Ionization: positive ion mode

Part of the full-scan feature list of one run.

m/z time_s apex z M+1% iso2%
114.978 373 1.5e1 - - -
111.524 373 9.1e0 - - -
145.932 374 1.0e1 - - -
100.513 375 1.6e1 - - -
139.029 375 6.1e0 - - -
139.988 376 1.2e1 - - -
154.992 376 1.5e1 - - -
102.032 376 1.1e1 - - -
143.962 376 9.1e0 - - -
112.963 379 2.0e1 - - -
102.040 379 5.1e0 - - -
131.973 380 5.1e0 - - -
430.100 380 2.5e1 - - -
159.966 380 1.5e1 - - -
110.022 381 2.0e1 - - -
400.175 381 8.1e0 - - -
142.962 381 6.1e0 - - -
112.018 382 3.4e1 - - -
111.986 382 2.0e1 - - -
448.217 382 7.1e0 - - -
439.074 382 6.1e0 - - -
141.964 382 4.7e1 - - -
102.101 382 5.6e0 - - -
100.019 383 4.1e0 - - -
241.877 384 8.3e0 - - -
115.966 384 1.5e1 - - -
126.966 384 5.1e0 - - -
101.513 384 4.1e0 - - -
169.984 385 1.4e1 - - -
515.108 385 5.1e0 - - -
111.522 385 9.1e0 - - -
1461.867 385 5.1e0 - - -
112.518 386 5.1e0 - - -
258.878 387 8.1e0 - - -
159.123 387 5.1e0 - - -
116.981 387 5.1e0 - - -
729.139 389 2.6e1 - - -
141.965 390 4.6e1 - - -
186.957 390 4.2e1 - - -
419.070 391 2.5e1 - - -
